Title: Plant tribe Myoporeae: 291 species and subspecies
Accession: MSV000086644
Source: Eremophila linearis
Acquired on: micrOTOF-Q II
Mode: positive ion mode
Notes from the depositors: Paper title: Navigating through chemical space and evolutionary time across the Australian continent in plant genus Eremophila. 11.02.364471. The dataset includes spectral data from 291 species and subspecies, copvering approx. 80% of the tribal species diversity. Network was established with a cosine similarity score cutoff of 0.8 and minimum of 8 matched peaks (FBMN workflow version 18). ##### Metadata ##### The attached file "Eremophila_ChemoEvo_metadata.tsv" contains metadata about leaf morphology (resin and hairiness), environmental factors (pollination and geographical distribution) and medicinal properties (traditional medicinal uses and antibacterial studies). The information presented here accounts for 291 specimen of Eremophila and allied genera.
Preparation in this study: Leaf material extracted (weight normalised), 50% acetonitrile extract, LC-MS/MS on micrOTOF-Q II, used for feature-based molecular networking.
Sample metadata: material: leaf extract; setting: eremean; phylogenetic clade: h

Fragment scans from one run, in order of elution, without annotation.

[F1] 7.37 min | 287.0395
strong (>30%): 68.995 131.049 182.997 201.011
medium (5-30%): 87.009 103.055 105.068 115.002 161.108 183.071 183.999 217.047 269.046

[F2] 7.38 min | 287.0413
strong (>30%): 182.991
medium (5-30%): 68.998 119.046 121.031 123.008 131.047 132.051 169.013 201.005 269.050

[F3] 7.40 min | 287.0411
strong (>30%): 182.991 201.003
medium (5-30%): 68.995 103.053 119.043 123.006 131.051 131.082 169.013 184.006 251.055 269.041

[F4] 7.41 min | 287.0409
strong (>30%): 68.997 182.993
medium (5-30%): 119.054 123.007 131.051 145.068 169.022 201.007 257.036 259.065 269.037

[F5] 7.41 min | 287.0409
strong (>30%): 131.052 182.994
medium (5-30%): 68.997 91.056 119.046 123.006 138.997 183.076 183.998 201.008 241.050

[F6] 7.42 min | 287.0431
strong (>30%): 68.996 182.991
medium (5-30%): 81.071 81.089 103.053 105.066 119.046 120.061 123.004 131.047 132.048 169.008 177.048 188.084 201.007 201.045 241.054 257.047 269.051 270.056

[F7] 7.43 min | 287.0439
strong (>30%): 119.046 123.009 131.047 182.996 201.000
medium (5-30%): 69.000 115.003 139.001 241.039 257.074

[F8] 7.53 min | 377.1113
strong (>30%): 227.056
medium (5-30%): 177.060 212.029 228.060 329.052

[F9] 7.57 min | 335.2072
strong (>30%): 137.059 177.091
medium (5-30%): 69.070 95.084 99.080 139.114 151.072 157.066 159.089 163.076 171.087 175.069 178.093 189.091 191.107 213.141 215.106 225.135 229.121 231.138 243.139 244.137

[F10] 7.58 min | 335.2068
strong (>30%): 137.059 177.091 191.110
medium (5-30%): 71.050 99.080 109.099 121.063 131.084 149.124 151.075 157.066 157.097 159.084 163.077 171.087 175.075 189.093 213.126 215.109 219.135 230.124 231.139

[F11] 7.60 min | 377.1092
strong (>30%): 227.056
medium (5-30%): 212.035 228.064 228.099
weak (<5%): 83.048 125.061 177.052 213.099 313.124

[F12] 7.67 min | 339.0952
strong (>30%): 145.028 177.056
medium (5-30%): 97.028 117.031 178.061
weak (<5%): 83.049 319.182

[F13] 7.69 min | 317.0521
strong (>30%): 302.045
medium (5-30%): 183.026 274.050 303.045
weak (<5%): 83.056 95.085 104.943 123.039 163.039 183.053 201.091 275.049 284.055 284.961 287.048 288.049 304.046

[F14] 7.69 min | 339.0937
strong (>30%): 177.055
medium (5-30%): 134.031 145.031 146.033 178.058 195.064
weak (<5%): 69.033 85.027 86.096 97.026 110.027 117.033 127.031 137.060 279.081 321.093

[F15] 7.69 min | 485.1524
strong (>30%): 85.029 177.055
medium (5-30%): 57.040 71.050 127.039 129.055 147.065 178.061 179.065 207.078 279.154 339.108 357.160

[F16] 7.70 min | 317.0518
strong (>30%): 302.042
medium (5-30%): 274.051 303.047
weak (<5%): 123.093 139.004 149.059 153.034 163.042 183.030 195.114 201.079 275.058 287.044 288.062 304.042 315.055

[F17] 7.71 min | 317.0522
strong (>30%): 302.041
medium (5-30%): 274.050 303.044
weak (<5%): 83.049 109.069 137.099 139.001 149.058 151.006 151.073 155.093 163.044 183.025 183.066 201.035 201.084 214.101 256.036 275.051 287.055 303.143 304.048

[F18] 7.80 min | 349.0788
strong (>30%): 198.014 213.040
medium (5-30%): 137.056 163.045 182.990 189.085 192.155 211.111 213.118 214.045 217.127 229.124 241.121 259.060 261.076 271.055 287.059 289.077 305.068 316.049 333.083 347.083

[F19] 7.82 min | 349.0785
strong (>30%): 213.040
medium (5-30%): 163.038 198.017 214.045
weak (<5%): 157.073 164.043 180.003 182.990 199.017 211.122 213.129 215.041 216.028 229.124 271.089 287.048 289.079 316.058 347.064

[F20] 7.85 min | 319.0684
strong (>30%): 163.038 168.005 183.029
medium (5-30%): 169.015 184.032 275.053 302.038 317.062
weak (<5%): 123.040 131.109 145.030 145.064 155.124 164.041 191.110 229.137 243.166 245.058 248.070 274.040 303.050 304.045

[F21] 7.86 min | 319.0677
strong (>30%): 168.005 183.029
medium (5-30%): 163.040 169.014 184.033 317.064
weak (<5%): 93.048 109.067 109.118 135.041 145.031 164.041 165.013 171.077 175.067 189.146 193.045 203.037 209.041 302.045 303.038 304.046

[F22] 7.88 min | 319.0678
strong (>30%): 183.030
medium (5-30%): 163.039 168.006 184.032
weak (<5%): 112.011 123.041 124.052 135.043 140.011 145.030 164.044 169.014 209.045 301.063 302.037 317.063

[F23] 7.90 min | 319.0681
strong (>30%): 183.030
medium (5-30%): 163.040 168.005 184.034
weak (<5%): 117.035 123.043 135.044 145.030 164.043 169.011 185.037 186.017 209.046

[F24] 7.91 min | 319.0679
strong (>30%): 183.030
medium (5-30%): 163.039 168.006 184.033
weak (<5%): 135.046 145.029 164.044 169.012 185.034 186.017 301.065

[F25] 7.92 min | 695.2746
strong (>30%): 167.036 177.055 291.086
medium (5-30%): 97.029 168.039 207.138 245.081 273.085 292.085 309.095 310.106
weak (<5%): 124.082 145.026 177.109 178.055 178.079 189.112 208.140 225.139 226.150 293.088 311.108

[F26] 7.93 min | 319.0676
strong (>30%): 183.030
medium (5-30%): 163.040 168.007 184.033
weak (<5%): 123.045 135.043 145.027 164.042 169.011 185.031

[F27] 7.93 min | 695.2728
strong (>30%): 167.034 177.056 291.086 309.097
medium (5-30%): 97.030 168.037 178.055 207.139 245.082 273.075 292.093 310.093
weak (<5%): 123.084 125.060 149.096 151.045 168.068 208.141 225.152 293.091 339.107 471.149

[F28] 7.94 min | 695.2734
strong (>30%): 97.028 167.035 177.055 291.087 309.096
medium (5-30%): 168.035 178.059 207.139 245.084 292.089 310.100
weak (<5%): 149.099 189.133 207.066 207.198 208.144 217.085 225.152 246.085 273.076 293.092 339.103

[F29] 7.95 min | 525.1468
strong (>30%): 227.056
medium (5-30%): 228.061 363.107 364.112
weak (<5%): 153.158 167.119 177.053 179.079 197.008 518.054

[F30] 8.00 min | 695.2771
strong (>30%): 167.033 177.055 291.087 309.098
medium (5-30%): 97.029 168.040 178.061 207.136 208.139 245.078 273.087 292.086 293.091 310.101
weak (<5%): 149.050 189.127 195.065 207.086 217.080 259.131 339.109 340.092

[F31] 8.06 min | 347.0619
strong (>30%): 213.040
medium (5-30%): 163.037 197.036 198.012 314.048 315.041 317.025 318.060 331.113 332.050
weak (<5%): 145.022 173.026 196.077 205.042 257.160 295.169 329.146

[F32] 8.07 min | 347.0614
strong (>30%): 213.039 314.041
medium (5-30%): 127.115 163.040 182.984 188.114 198.019 247.112 315.053 317.033 318.031 332.058
weak (<5%): 203.074 281.172

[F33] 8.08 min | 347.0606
strong (>30%): 213.039 314.045 317.032
medium (5-30%): 71.047 83.054 163.039 164.077 168.044 175.072 183.018 198.014 214.043 215.105 227.098 227.153 239.084 283.167 315.049 316.058 318.028 319.023 332.046

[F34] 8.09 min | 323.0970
strong (>30%): 145.028 177.055
medium (5-30%): 117.033 123.073 149.059 163.042 178.057 179.082 215.107

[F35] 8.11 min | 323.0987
strong (>30%): 145.029 177.055
medium (5-30%): 89.042 117.034 145.074 146.042 149.060 178.056
weak (<5%): 71.014 83.052 129.050 163.037

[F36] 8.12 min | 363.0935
strong (>30%): 227.055
medium (5-30%): 119.086 137.058 163.034 165.092 212.032 228.056 229.055 237.086 241.098 255.084 259.087 343.159
weak (<5%): 71.048 95.117 149.133 175.079 197.002 217.114 229.118 327.160 361.170

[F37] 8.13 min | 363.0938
strong (>30%): 227.056
medium (5-30%): 212.034 228.058 271.098
weak (<5%): 123.081 163.039 165.097 175.074 197.010 225.094 231.062 235.094 241.082 245.083 247.094 255.120 257.164 259.094 287.052 301.136 314.168 343.149

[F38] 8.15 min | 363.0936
strong (>30%): 227.055
medium (5-30%): 212.036 228.060
weak (<5%): 127.113 137.060 165.094 175.078 193.085 197.015 204.096 229.077 243.101 245.078 246.100 255.109 257.094 259.095 275.084 329.184 343.157 344.149 345.171

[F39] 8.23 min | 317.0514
strong (>30%): 183.028 302.044
medium (5-30%): 159.110 163.035 168.008 177.116 185.095 216.087 232.108 303.048 304.090

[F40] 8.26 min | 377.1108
strong (>30%): 227.055
medium (5-30%): 212.030 228.058
weak (<5%): 127.074 177.058 195.062 197.007 205.133 223.103 234.107 275.062

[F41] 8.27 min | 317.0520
strong (>30%): 302.044
medium (5-30%): 163.037 168.005 183.030 274.045 303.045 304.065
weak (<5%): 212.025

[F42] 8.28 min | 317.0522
strong (>30%): 302.042
medium (5-30%): 137.039 183.028 274.052 303.048
weak (<5%): 106.075 117.035 163.039 168.001 169.010 287.088

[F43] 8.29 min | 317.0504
strong (>30%): 302.043
medium (5-30%): 168.003 183.029 303.048
weak (<5%): 163.041 173.092 184.035 186.001 200.136 217.095 232.033 259.067 274.050 302.159 303.184 304.056

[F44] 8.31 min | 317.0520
strong (>30%): 302.043
medium (5-30%): 168.008 303.049
weak (<5%): 121.063 163.043 183.028 201.086 239.111 242.092 271.062 274.050 288.073 301.029 304.055 304.148

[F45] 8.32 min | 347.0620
strong (>30%): 314.044 317.030 332.052
medium (5-30%): 69.068 81.072 109.115 123.089 145.061 155.096 182.993 198.018 213.041 218.997 239.099 247.159 255.101 273.103 285.169 305.067 306.070 318.037 333.056

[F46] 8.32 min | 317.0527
strong (>30%): 302.043
medium (5-30%): 303.044
weak (<5%): 67.058 93.067 135.050 163.041 168.006 169.012 183.033 274.044 304.047

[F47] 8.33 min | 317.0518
strong (>30%): 302.043
medium (5-30%): 303.045
weak (<5%): 137.031 168.004 183.030 220.003 304.048

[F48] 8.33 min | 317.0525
strong (>30%): 302.043
medium (5-30%): 303.046
weak (<5%): 168.010 183.030 274.053 304.052

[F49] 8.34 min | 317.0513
strong (>30%): 302.043
medium (5-30%): 303.048
weak (<5%): 168.007 169.012 183.029 287.048 304.045

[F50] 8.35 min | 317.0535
strong (>30%): 302.041
medium (5-30%): 303.045
weak (<5%): 137.023 167.050 168.008 183.025 274.052 304.049

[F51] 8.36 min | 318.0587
strong (>30%): 302.041
medium (5-30%): 303.048
weak (<5%): 164.036 168.007 169.024 177.089 183.030 191.107 221.088 299.063 304.049

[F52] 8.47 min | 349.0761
strong (>30%): 83.049 213.042
medium (5-30%): 83.084 109.094 147.081 157.089 158.074 163.038 183.059 198.020 201.086 211.028 212.031 214.038 229.043 230.110 248.117 267.191 331.060 331.200 332.054 347.079

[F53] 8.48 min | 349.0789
strong (>30%): 213.040
medium (5-30%): 83.049 163.034 163.073 183.027 198.018 211.026 214.042
weak (<5%): 107.084 145.029 149.120 170.007 201.094 212.030 213.184 215.042 216.105 217.121 281.916 329.157 332.056 347.090

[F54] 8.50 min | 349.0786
strong (>30%): 213.040
medium (5-30%): 83.053 163.040 183.028 198.016 211.023 212.031 214.048
weak (<5%): 123.048 142.973 145.026 145.063 167.034 173.065 183.078 184.033 199.019 242.104 257.167 331.077 332.054 347.078

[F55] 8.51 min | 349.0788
strong (>30%): 213.041
medium (5-30%): 127.037 163.039 183.028 198.016 211.022 214.045
weak (<5%): 83.049 99.042 117.034 123.048 152.008 167.032 184.037 212.021 219.098 242.068 243.058 245.118 332.040 333.054 347.074

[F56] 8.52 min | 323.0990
strong (>30%): 177.055
medium (5-30%): 145.028 178.058
weak (<5%): 83.046 89.040 91.050 103.053 105.029 107.089 111.045 117.038 137.063 137.090 146.035 149.061 163.035 247.063 250.974 305.093

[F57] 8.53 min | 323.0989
strong (>30%): 145.029 177.056
medium (5-30%): 178.061
weak (<5%): 83.053 99.048 117.033 129.059 137.063 146.031 149.058 163.036 177.146 187.140 231.076 247.057

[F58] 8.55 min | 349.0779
strong (>30%): 213.041
medium (5-30%): 83.051 163.038 183.029 184.028 198.019 211.024 214.045 216.022
weak (<5%): 81.068 98.060 195.028 199.019 206.115 212.026 213.114 215.046 229.141 252.122 286.113 303.190 347.065

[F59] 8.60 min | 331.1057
strong (>30%): 133.065 147.081 151.077
medium (5-30%): 59.047 81.070 82.072 83.048 91.052 105.070 109.067 119.040 119.092 121.106 148.084 152.082 171.081 197.011 213.130 231.053 232.121 287.135 316.043

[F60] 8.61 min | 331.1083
strong (>30%): 83.049 133.064 147.081 151.078
medium (5-30%): 59.046 81.034 81.072 91.058 95.014 105.076 109.104 119.085 121.101 123.079 131.085 149.106 152.078 153.084 165.097 175.075 209.152 213.129

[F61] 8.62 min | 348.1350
strong (>30%): 133.065 151.075 213.040
medium (5-30%): 83.049 134.068 147.080 149.096 152.079 183.031 211.022 231.161 234.107 252.125
weak (<5%): 81.072 109.069 119.088 135.109 163.044 165.097 175.072 231.135 232.134

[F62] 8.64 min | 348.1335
strong (>30%): 151.075
medium (5-30%): 81.070 83.048 105.074 123.079 133.066 147.083 149.095 152.079 175.075 183.030 211.025 213.039 213.123
weak (<5%): 79.055 101.065 107.049 109.063 134.071 135.118 314.046 332.052

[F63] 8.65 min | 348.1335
strong (>30%): 133.065 151.075
medium (5-30%): 83.050 123.080 131.087 147.079 149.097 152.079 175.072 183.028 211.028 213.037 231.137 314.048 332.057
weak (<5%): 81.033 101.060 109.066 135.119 193.084 230.109 317.032
